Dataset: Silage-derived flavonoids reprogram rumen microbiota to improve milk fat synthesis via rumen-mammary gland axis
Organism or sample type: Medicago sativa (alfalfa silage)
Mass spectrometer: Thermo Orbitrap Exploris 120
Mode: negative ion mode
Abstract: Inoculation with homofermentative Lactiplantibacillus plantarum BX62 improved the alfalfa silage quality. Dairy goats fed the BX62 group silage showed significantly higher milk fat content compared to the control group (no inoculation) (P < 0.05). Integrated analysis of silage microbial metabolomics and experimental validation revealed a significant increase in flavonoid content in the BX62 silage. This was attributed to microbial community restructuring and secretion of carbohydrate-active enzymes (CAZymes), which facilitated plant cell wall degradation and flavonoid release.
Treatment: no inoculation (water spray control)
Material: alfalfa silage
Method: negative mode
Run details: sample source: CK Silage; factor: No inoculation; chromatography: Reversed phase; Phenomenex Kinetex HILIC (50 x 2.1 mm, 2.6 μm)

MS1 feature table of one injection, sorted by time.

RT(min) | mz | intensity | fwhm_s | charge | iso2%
3.61 | 478.2296 | 6.2e6 | 2 | 2 | -
3.61 | 398.7128 | 4.5e6 | 3 | - | -
3.61 | 519.1847 | 3.8e6 | 2 | 1 | -
3.61 | 651.0890 | 2.9e6 | 2 | 1 | 36
3.61 | 313.1279 | 2.4e6 | 4 | - | -
3.61 | 338.1722 | 2.3e6 | 3 | 2 | -
3.61 | 643.2718 | 2.2e6 | 3 | - | -
3.61 | 419.2165 | 1.9e6 | 4 | 2 | -
3.61 | 378.0450 | 1.6e6 | 3 | - | -
3.61 | 171.1020 | 1.6e6 | 6 | - | -
3.61 | 412.2091 | 1.3e6 | 2 | - | -
3.61 | 579.2067 | 1.3e6 | 3 | - | -
3.61 | 259.1543 | 1.2e6 | 3 | - | -
3.61 | 951.1949 | 1.2e6 | 2 | - | -
3.61 | 270.1700 | 1.2e6 | 2 | - | -
3.61 | 342.1904 | 1.2e6 | 2 | - | -
3.61 | 125.0603 | 1.0e6 | 2 | - | -
3.61 | 448.2356 | 9.8e5 | 6 | - | -
3.61 | 557.1593 | 9.4e5 | 1 | - | -
3.62 | 434.2217 | 6.4e6 | 7 | 2 | -
3.62 | 328.1751 | 3.8e6 | 5 | - | -
3.62 | 273.1331 | 3.8e6 | 3 | - | -
3.62 | 632.2847 | 3.5e6 | 5 | 2 | -
3.62 | 551.2394 | 3.2e6 | 3 | - | -
3.62 | 239.1280 | 3.2e6 | 5 | - | -
3.62 | 631.1071 | 2.6e6 | 2 | 1 | -
3.62 | 555.1620 | 2.3e6 | 3 | - | -
3.62 | 377.0681 | 2.2e6 | 5 | - | -
3.62 | 778.2933 | 1.4e6 | 2 | - | -
3.62 | 677.3519 | 1.4e6 | 4 | - | -
3.62 | 441.2593 | 1.4e6 | 3 | - | -
3.62 | 241.1434 | 1.1e6 | 4 | - | -
3.62 | 605.0836 | 7.1e6 | 1 | - | -
3.62 | 664.2715 | 5.4e6 | 2 | 2 | -
3.62 | 515.2294 | 4.7e6 | 4 | 1 | -
3.62 | 651.1330 | 3.0e6 | 4 | 1 | -
3.62 | 576.2375 | 2.7e6 | 2 | 2 | -
3.62 | 335.1517 | 1.7e6 | 4 | - | -
3.62 | 485.2189 | 1.7e6 | 4 | - | -
3.62 | 396.1956 | 1.6e6 | 4 | - | -
3.62 | 443.7287 | 1.3e6 | 5 | - | -
3.62 | 400.2771 | 9.3e5 | 2 | - | -
3.63 | 231.1592 | 6.8e6 | 4 | 1 | -
3.63 | 1051.4863 | 5.4e6 | 3 | 1 | 19
3.63 | 621.0781 | 5.0e6 | 1 | 1 | 33
3.63 | 401.0862 | 4.6e6 | 4 | - | -
3.63 | 211.0239 | 3.7e6 | 3 | - | -
3.63 | 807.2943 | 3.4e6 | 2 | 2 | -
3.63 | 672.2682 | 2.8e6 | 3 | 2 | -
3.63 | 711.2634 | 2.5e6 | 1 | 2 | -
3.63 | 756.1464 | 2.2e6 | 6 | - | -
3.63 | 1103.4856 | 2.0e6 | 4 | 1 | -
3.63 | 286.2012 | 1.7e6 | 3 | - | -
3.63 | 314.1953 | 1.5e6 | 3 | - | -
3.63 | 748.2813 | 1.4e6 | 2 | - | -
3.63 | 402.1650 | 1.1e6 | 3 | - | -
3.63 | 473.2037 | 1.1e6 | 5 | - | -
3.64 | 601.0967 | 7.8e6 | 3 | 1 | -
3.64 | 264.1232 | 7.6e6 | 3 | 1 | -
3.64 | 305.0210 | 7.6e6 | 3 | 1 | 30
3.64 | 575.0732 | 5.8e6 | 3 | 1 | 47
3.64 | 332.0386 | 5.3e6 | 4 | 1 | -
3.64 | 799.2984 | 3.4e6 | 2 | 2 | -
3.64 | 342.1542 | 3.0e6 | 4 | - | -
3.64 | 334.1647 | 2.6e6 | 3 | - | -
3.64 | 299.0906 | 2.0e6 | 4 | - | -
3.64 | 662.6267 | 1.7e6 | 3 | - | -
3.64 | 921.1849 | 1.4e6 | 1 | - | -
3.64 | 385.1486 | 1.1e6 | 3 | - | -
3.64 | 805.2321 | 1.1e6 | 2 | - | -
3.64 | 913.4406 | 1.1e6 | 5 | - | -
3.64 | 534.1752 | 1.0e6 | 2 | - | -
3.64 | 899.3180 | 1.0e6 | 2 | - | -
3.64 | 817.1228 | 1.0e6 | 3 | - | -
3.64 | 376.1780 | 9.8e5 | 3 | - | -
3.64 | 492.2267 | 9.2e5 | 6 | - | -
3.64 | 726.2685 | 6.8e6 | 3 | 2 | -
3.64 | 209.1174 | 5.1e6 | 3 | - | -
3.64 | 1067.4808 | 3.8e6 | 2 | 1 | -
3.64 | 399.2733 | 3.6e6 | 4 | - | -
3.64 | 117.0345 | 3.1e6 | 3 | - | -
3.64 | 515.7313 | 2.9e6 | 4 | 2 | -
3.64 | 469.0758 | 2.8e6 | 4 | - | -
3.64 | 906.3093 | 2.6e6 | 2 | 2 | -
3.64 | 756.2783 | 1.9e6 | 4 | 2 | -
3.64 | 117.0315 | 1.8e6 | 3 | - | -
3.64 | 584.2349 | 1.6e6 | 3 | 2 | -
3.64 | 719.2616 | 1.6e6 | 3 | - | -
3.64 | 616.2218 | 1.1e6 | 2 | - | -
3.64 | 596.2571 | 1.1e6 | 5 | - | -
3.64 | 617.0908 | 1.0e6 | 2 | - | -
3.64 | 250.0711 | 9.8e5 | 19 | - | -
3.65 | 628.2610 | 6.0e6 | 3 | 2 | -
3.65 | 683.2494 | 4.3e6 | 2 | 2 | -
3.65 | 405.2006 | 3.5e6 | 5 | 2 | -
3.65 | 675.2525 | 3.3e6 | 3 | 2 | -
3.65 | 971.4429 | 2.8e6 | 3 | 1 | -
3.65 | 234.1127 | 2.7e6 | 3 | - | -
3.65 | 296.1281 | 2.6e6 | 3 | - | -
3.65 | 611.2475 | 2.2e6 | 3 | - | -
3.65 | 987.4771 | 2.1e6 | 4 | 1 | -
3.65 | 335.1338 | 1.6e6 | 5 | - | -
3.65 | 914.3092 | 1.5e6 | 2 | 2 | -
3.65 | 575.1286 | 1.5e6 | 3 | - | -
3.65 | 540.2264 | 1.5e6 | 3 | - | -
3.65 | 620.2451 | 1.4e6 | 3 | - | -
3.65 | 401.1017 | 1.3e6 | 2 | - | -
3.65 | 770.7770 | 1.2e6 | 2 | - | -
3.65 | 550.1701 | 1.2e6 | 1 | - | -
3.66 | 779.2817 | 6.4e6 | 3 | 2 | -
3.66 | 785.1541 | 5.3e6 | 4 | 1 | -
3.66 | 321.0158 | 4.8e6 | 3 | - | -
3.66 | 869.4508 | 4.6e6 | 5 | 1 | -
3.66 | 587.0815 | 4.0e6 | 2 | - | -
3.66 | 343.0807 | 3.8e6 | 3 | - | -
3.66 | 742.2633 | 3.6e6 | 3 | 2 | -
3.66 | 273.0396 | 3.0e6 | 3 | - | -
3.66 | 662.1254 | 2.4e6 | 3 | - | -
3.66 | 384.9643 | 1.9e6 | 3 | - | -
3.66 | 682.2632 | 1.9e6 | 3 | 2 | -
3.66 | 368.9690 | 1.9e6 | 3 | - | -
3.66 | 71.2606 | 1.7e6 | 3 | - | -
3.66 | 427.1263 | 1.6e6 | 5 | - | -
3.66 | 448.0692 | 1.4e6 | 4 | - | -
3.66 | 490.2788 | 1.3e6 | 6 | - | -
3.66 | 593.2377 | 1.3e6 | 3 | - | -
3.66 | 354.1907 | 1.3e6 | 3 | - | -
3.66 | 436.1498 | 1.3e6 | 3 | - | -
3.66 | 329.1785 | 1.0e6 | 3 | - | -
3.66 | 313.1644 | 9.6e5 | 7 | - | -
3.66 | 399.1646 | 7.4e6 | 5 | 1 | -
3.66 | 391.0687 | 7.4e6 | 3 | 1 | -
3.66 | 415.0655 | 6.8e6 | 5 | 1 | -
3.66 | 348.0346 | 6.5e6 | 4 | 1 | -
3.66 | 326.2043 | 6.5e6 | 7 | - | -
3.66 | 636.2581 | 5.1e6 | 3 | 2 | -
3.66 | 361.0916 | 4.1e6 | 3 | - | -
3.66 | 725.1338 | 3.3e6 | 6 | - | -
3.66 | 339.1433 | 3.0e6 | 3 | - | -
3.66 | 670.1234 | 2.7e6 | 3 | 2 | -
3.66 | 609.2345 | 2.2e6 | 3 | - | -
3.66 | 735.7710 | 1.9e6 | 2 | - | -
3.66 | 221.0811 | 1.8e6 | 3 | - | -
3.66 | 459.2583 | 1.5e6 | 26 | - | -
3.66 | 323.0131 | 1.5e6 | 3 | - | -
3.66 | 669.1807 | 1.3e6 | 3 | - | -
3.66 | 537.0812 | 1.3e6 | 1 | - | -
3.66 | 914.4464 | 1.2e6 | 2 | - | -
3.66 | 343.1049 | 1.2e6 | 4 | - | -
3.66 | 631.2751 | 1.1e6 | 6 | - | -
3.66 | 1097.4916 | 1.1e6 | 2 | - | -
3.66 | 678.1194 | 1.0e6 | 2 | - | -
3.66 | 459.0914 | 1.0e6 | 4 | - | -
3.66 | 477.1198 | 9.2e5 | 3 | - | -
3.67 | 446.2201 | 6.5e6 | 3 | 1 | -
3.67 | 225.1123 | 4.9e6 | 3 | 1 | -
3.67 | 404.2109 | 4.2e6 | 4 | 2 | -
3.67 | 443.2269 | 3.1e6 | 5 | - | -
3.67 | 499.1804 | 2.6e6 | 5 | - | -
3.67 | 553.0759 | 2.2e6 | 3 | - | -
3.67 | 701.4090 | 1.8e6 | 6 | 1 | -
3.67 | 545.2244 | 1.6e6 | 4 | - | -
3.67 | 373.2038 | 1.2e6 | 5 | - | -
3.67 | 320.1852 | 1.1e6 | 3 | - | -
3.67 | 278.1383 | 9.4e5 | 2 | - | -
3.67 | 563.2299 | 7.1e6 | 3 | 2 | -
3.67 | 845.4509 | 6.7e6 | 4 | 1 | 18
3.67 | 617.2802 | 4.2e6 | 7 | 2 | -
3.67 | 422.7235 | 2.6e6 | 3 | - | -
3.67 | 414.2201 | 2.1e6 | 6 | - | -
3.67 | 530.2348 | 2.0e6 | 3 | 2 | -
3.67 | 500.2235 | 1.8e6 | 4 | 2 | -
3.67 | 363.2377 | 1.5e6 | 6 | - | -
3.67 | 181.1227 | 1.4e6 | 5 | - | -
3.67 | 401.2526 | 1.2e6 | 5 | - | -
3.67 | 367.0417 | 1.1e6 | 2 | - | -
3.67 | 907.1695 | 1.1e6 | 1 | - | -
3.68 | 327.1815 | 4.1e6 | 4 | - | -
3.68 | 811.1711 | 1.1e6 | 5 | - | -
3.68 | 397.2547 | 9.6e5 | 8 | - | -
3.69 | 257.1385 | 4.7e6 | 4 | 1 | -
3.69 | 387.1315 | 4.7e6 | 4 | 1 | -
3.69 | 572.2639 | 4.3e6 | 5 | 2 | -
3.69 | 841.4199 | 3.6e6 | 4 | 1 | -
3.69 | 371.0912 | 2.5e6 | 3 | - | -
3.69 | 581.2898 | 1.5e6 | 3 | 2 | -
3.69 | 311.0544 | 1.4e6 | 2 | - | -
3.69 | 422.2739 | 1.1e6 | 6 | - | -
3.69 | 415.0811 | 9.7e5 | 1 | - | -
3.69 | 422.2219 | 3.7e6 | 4 | - | -
3.69 | 829.4526 | 2.3e6 | 6 | - | -
3.69 | 214.1441 | 1.5e6 | 3 | - | -
3.69 | 248.1284 | 1.1e6 | 3 | - | -
3.69 | 884.4392 | 9.4e5 | 2 | 2 | -
3.70 | 362.0630 | 5.3e6 | 5 | 2 | -
3.70 | 310.0578 | 5.3e6 | 3 | 2 | -
3.70 | 463.2243 | 2.4e6 | 3 | 2 | -
3.70 | 597.2693 | 1.9e6 | 3 | - | -
3.70 | 312.1743 | 1.9e6 | 4 | - | -
3.70 | 359.1615 | 1.7e6 | 3 | - | -
3.70 | 386.1797 | 1.5e6 | 3 | - | -
3.70 | 267.1595 | 1.2e6 | 4 | - | -
3.70 | 726.1372 | 1.2e6 | 5 | - | -
3.70 | 286.1643 | 1.2e6 | 3 | - | -
3.70 | 927.9600 | 1.1e6 | 3 | - | -
3.70 | 653.3081 | 9.5e5 | 2 | - | -
3.70 | 271.1541 | 6.6e6 | 6 | 1 | -
3.70 | 613.2635 | 5.1e6 | 4 | 1 | -
3.70 | 213.1124 | 4.6e6 | 3 | - | -
3.70 | 305.1747 | 4.2e6 | 4 | 1 | -
3.70 | 297.0757 | 4.1e6 | 3 | 1 | -
3.70 | 621.1228 | 3.6e6 | 4 | 1 | -
3.70 | 356.2063 | 3.0e6 | 4 | 1 | -
3.70 | 347.0581 | 2.9e6 | 3 | - | -
3.70 | 243.1591 | 2.4e6 | 4 | - | -
3.70 | 416.2640 | 1.7e6 | 4 | - | -
3.70 | 187.0968 | 1.5e6 | 3 | - | -
3.70 | 493.1132 | 1.5e6 | 3 | 1 | -
3.70 | 610.2906 | 1.4e6 | 6 | 2 | -
3.70 | 584.3190 | 1.2e6 | 1 | - | -
3.70 | 99.0084 | 1.2e6 | 4 | - | -
3.70 | 861.4487 | 1.1e6 | 2 | 2 | -
3.70 | 587.7706 | 1.1e6 | 7 | 2 | -
3.70 | 406.2066 | 1.1e6 | 5 | - | -
3.70 | 241.1437 | 1.0e6 | 6 | - | -
3.70 | 313.0708 | 9.8e5 | 3 | - | -
3.71 | 339.1797 | 6.1e6 | 5 | 2 | -
3.71 | 257.1750 | 5.3e6 | 4 | 1 | -
3.71 | 484.2299 | 4.7e6 | 3 | 2 | -
3.71 | 500.2437 | 3.5e6 | 3 | 2 | -
3.71 | 625.3575 | 3.4e6 | 5 | 1 | -
3.71 | 281.0445 | 2.7e6 | 3 | - | -
3.71 | 397.2033 | 2.7e6 | 3 | - | -
3.71 | 249.1486 | 2.4e6 | 3 | - | -
3.71 | 386.2533 | 2.0e6 | 4 | - | -
3.71 | 342.1990 | 1.9e6 | 10 | - | -
3.71 | 567.1738 | 1.7e6 | 5 | - | -
3.71 | 601.2640 | 1.4e6 | 4 | 2 | -
3.71 | 330.1910 | 1.4e6 | 3 | - | -
3.71 | 478.0925 | 1.4e6 | 7 | - | -
3.71 | 501.1967 | 1.1e6 | 4 | - | -
3.71 | 830.4586 | 1.0e6 | 4 | - | -
3.71 | 796.4187 | 9.8e5 | 3 | - | -
3.72 | 197.1175 | 3.7e6 | 5 | - | -
3.72 | 651.4093 | 3.5e6 | 3 | 1 | -
3.72 | 72.8274 | 3.0e6 | 1 | - | -
3.72 | 398.0736 | 2.8e6 | 7 | 2 | -
3.72 | 366.1928 | 2.8e6 | 4 | - | -
3.72 | 271.0965 | 2.5e6 | 2 | - | -
3.72 | 537.1023 | 2.0e6 | 5 | 1 | -
3.72 | 379.1869 | 1.1e6 | 4 | - | -
3.72 | 685.4145 | 6.3e6 | 5 | 1 | 14
3.72 | 667.2588 | 3.8e6 | 4 | 1 | -
3.72 | 657.2910 | 1.9e6 | 4 | 1 | -
3.72 | 207.0655 | 1.6e6 | 3 | - | -
3.72 | 809.4301 | 1.5e6 | 8 | - | -
3.72 | 317.0301 | 1.1e6 | 3 | - | -
3.72 | 679.3669 | 1.1e6 | 4 | - | -
3.73 | 677.4225 | 6.4e6 | 3 | 1 | -
3.73 | 271.1901 | 1.7e6 | 3 | - | -
3.73 | 72.9391 | 1.3e6 | 3 | - | -
3.73 | 385.1752 | 1.1e6 | 4 | - | -
3.73 | 285.1697 | 1.1e6 | 4 | - | -
3.73 | 687.5030 | 1.0e6 | 5 | - | -
3.73 | 273.1337 | 9.7e5 | 3 | - | -
3.73 | 427.1415 | 7.2e6 | 5 | 1 | 18
3.73 | 669.4195 | 6.8e6 | 7 | 1 | -
3.73 | 313.2010 | 5.8e6 | 4 | 1 | -
3.73 | 409.2197 | 2.4e6 | 5 | - | -
3.73 | 671.4342 | 2.3e6 | 4 | 1 | -
3.73 | 355.2480 | 1.7e6 | 3 | - | -
3.73 | 430.2799 | 1.2e6 | 4 | - | -
3.73 | 458.2740 | 1.2e6 | 4 | - | -
3.73 | 611.2306 | 1.1e6 | 3 | - | -
3.73 | 81.8051 | 1.1e6 | 4 | - | -
3.73 | 412.1941 | 1.0e6 | 4 | - | -
3.73 | 487.1984 | 9.5e5 | 3 | - | -
3.74 | 267.0653 | 6.7e6 | 2 | 1 | -
3.74 | 485.0744 | 4.7e6 | 4 | 1 | -
3.74 | 441.0847 | 3.2e6 | 4 | 1 | -
3.74 | 927.4975 | 2.3e6 | 4 | 1 | -
3.74 | 377.0894 | 2.2e6 | 5 | - | -
3.74 | 388.0854 | 2.0e6 | 5 | - | -
3.74 | 587.2692 | 1.9e6 | 7 | - | -
3.74 | 595.2859 | 1.6e6 | 5 | - | -
3.74 | 876.4743 | 1.3e6 | 4 | 2 | -
3.74 | 299.0907 | 1.3e6 | 2 | - | -
3.74 | 681.1441 | 1.3e6 | 3 | - | -
3.74 | 159.1020 | 1.2e6 | 3 | - | -
3.74 | 453.2482 | 1.1e6 | 5 | - | -
3.74 | 344.1694 | 9.5e5 | 3 | - | -
3.75 | 259.1539 | 2.1e6 | 3 | - | -
3.75 | 340.2110 | 1.9e6 | 4 | - | -
3.75 | 326.0665 | 1.5e6 | 4 | - | -
3.75 | 428.0834 | 1.2e6 | 7 | - | -
3.75 | 295.0522 | 1.1e6 | 3 | - | -
3.75 | 1017.5213 | 9.4e5 | 9 | - | -
3.75 | 287.0549 | 5.3e6 | 3 | 1 | -
3.75 | 653.4252 | 3.2e6 | 7 | 1 | -
3.75 | 492.2455 | 3.0e6 | 4 | 2 | -
3.75 | 667.2223 | 2.9e6 | 4 | 1 | -
3.75 | 993.4798 | 2.5e6 | 5 | 1 | 50
3.75 | 958.0043 | 1.4e6 | 3 | - | -
3.75 | 627.2792 | 1.3e6 | 5 | - | -
3.75 | 307.0444 | 1.1e6 | 5 | - | -
3.75 | 373.0557 | 1.1e6 | 4 | - | -
3.75 | 529.2796 | 1.1e6 | 3 | - | -
3.75 | 615.2792 | 1.1e6 | 3 | - | -
3.75 | 400.2681 | 1.0e6 | 4 | - | -
3.76 | 295.1541 | 4.6e6 | 3 | 1 | -
3.76 | 432.0742 | 3.4e6 | 4 | 1 | -
3.76 | 412.2686 | 2.1e6 | 7 | - | -
3.76 | 265.1435 | 2.1e6 | 3 | - | -
3.76 | 333.1069 | 1.4e6 | 4 | - | -
3.76 | 471.5859 | 1.2e6 | 9 | - | -
3.76 | 1008.5040 | 1.2e6 | 3 | 2 | -
3.76 | 522.2443 | 1.0e6 | 5 | - | -
3.76 | 624.2874 | 7.8e6 | 5 | 2 | -
3.76 | 242.1752 | 3.1e6 | 3 | - | -
3.76 | 269.1747 | 2.9e6 | 4 | - | -
3.76 | 447.1934 | 2.8e6 | 21 | - | -
3.76 | 949.4881 | 2.4e6 | 3 | 2 | -
3.76 | 281.1386 | 1.6e6 | 4 | - | -
3.76 | 112.9874 | 1.4e6 | 1 | - | -
3.76 | 249.1115 | 1.3e6 | 8 | - | -
3.76 | 839.4414 | 1.0e6 | 7 | 1 | -
3.76 | 545.3461 | 9.3e5 | 5 | - | -
3.77 | 941.4714 | 5.7e6 | 4 | - | -
3.77 | 681.4196 | 4.7e6 | 3 | 1 | -
3.77 | 314.1959 | 3.4e6 | 3 | - | -
3.77 | 205.1226 | 2.3e6 | 3 | - | -
3.77 | 365.1597 | 1.3e6 | 4 | - | -
3.77 | 693.3544 | 1.1e6 | 5 | 2 | -
3.77 | 695.3187 | 9.2e5 | 3 | 2 | -
3.78 | 964.4923 | 7.4e6 | 3 | 2 | -
3.78 | 343.0808 | 4.5e6 | 3 | 1 | -
3.78 | 434.0898 | 3.9e6 | 4 | 1 | -
3.78 | 956.9786 | 3.3e6 | 3 | 1 | -
3.78 | 255.1591 | 2.8e6 | 4 | - | -
3.78 | 390.1004 | 1.7e6 | 4 | - | -
3.78 | 657.3770 | 1.4e6 | 3 | - | -
3.78 | 891.9657 | 1.2e6 | 7 | 2 | -
3.78 | 935.4738 | 1.2e6 | 5 | 2 | -
3.78 | 573.2899 | 1.1e6 | 3 | 2 | -
3.78 | 447.2581 | 9.7e5 | 3 | - | -
3.78 | 463.1047 | 9.4e5 | 3 | - | -
3.78 | 393.2405 | 4.9e6 | 3 | 1 | 29
3.78 | 420.2587 | 2.9e6 | 3 | - | -
3.78 | 311.0547 | 2.8e6 | 3 | - | -
3.78 | 357.2633 | 2.5e6 | 3 | 1 | -
3.78 | 649.3936 | 2.5e6 | 4 | 1 | -
3.78 | 415.0807 | 2.0e6 | 3 | - | -
3.78 | 373.0919 | 1.8e6 | 3 | - | -
3.78 | 1000.9878 | 1.1e6 | 2 | - | -
3.78 | 151.0606 | 9.2e5 | 47 | - | -
3.79 | 398.2110 | 3.7e6 | 4 | 2 | -
3.79 | 942.4694 | 3.2e6 | 5 | 2 | -
3.79 | 1015.5009 | 3.2e6 | 4 | 2 | -
3.79 | 444.2593 | 2.4e6 | 5 | - | -
3.79 | 883.4449 | 1.7e6 | 3 | 2 | -
3.79 | 388.1965 | 1.5e6 | 5 | - | -
3.79 | 447.6953 | 1.5e6 | 20 | - | -
3.79 | 361.1633 | 1.3e6 | 4 | - | -
3.79 | 374.1954 | 1.2e6 | 3 | - | -
3.79 | 781.1591 | 1.0e6 | 5 | - | -
3.80 | 415.1626 | 3.9e6 | 6 | 1 | -
3.80 | 431.2636 | 2.5e6 | 7 | 1 | -
3.80 | 448.2353 | 2.5e6 | 3 | - | -
3.80 | 273.1697 | 2.0e6 | 3 | - | -
3.80 | 925.4778 | 2.0e6 | 4 | 1 | -
3.80 | 397.7053 | 1.6e6 | 3 | - | -
3.80 | 974.4929 | 1.4e6 | 3 | - | -
3.80 | 1059.4977 | 1.3e6 | 5 | - | -
3.80 | 411.2014 | 1.3e6 | 8 | - | -
3.80 | 803.9497 | 1.2e6 | 2 | - | -
3.80 | 501.3209 | 1.1e6 | 4 | - | -
3.80 | 284.0915 | 1.1e6 | 3 | - | -
3.80 | 927.9590 | 1.1e6 | 3 | - | -
3.80 | 948.4839 | 1.1e6 | 2 | 2 | -
3.80 | 363.1770 | 1.1e6 | 8 | - | -
3.80 | 933.4390 | 1.1e6 | 3 | 2 | -
3.80 | 107.9441 | 1.0e6 | 3 | - | -
3.80 | 419.2157 | 9.6e5 | 4 | - | -
3.80 | 209.1174 | 2.6e6 | 4 | - | -
3.80 | 112.9875 | 2.5e6 | 4 | - | -
3.80 | 1007.4548 | 2.2e6 | 3 | 1 | 58
3.80 | 165.1277 | 1.4e6 | 3 | - | -
3.80 | 163.0401 | 1.2e6 | 5 | - | -
3.80 | 555.3523 | 1.0e6 | 3 | - | -
3.81 | 426.2844 | 4.6e6 | 4 | 1 | -
3.81 | 695.4350 | 4.5e6 | 3 | 1 | -
3.81 | 795.4240 | 4.0e6 | 2 | 2 | -
3.81 | 963.4856 | 3.5e6 | 2 | 2 | -
3.81 | 599.0811 | 2.4e6 | 3 | 1 | -
3.81 | 671.3911 | 1.8e6 | 3 | 1 | -
3.81 | 348.1798 | 1.6e6 | 4 | - | -
3.81 | 796.9411 | 1.4e6 | 3 | - | -
3.81 | 251.1644 | 1.4e6 | 3 | - | -
3.81 | 290.1423 | 1.3e6 | 5 | - | -
3.81 | 281.1748 | 1.3e6 | 17 | - | -
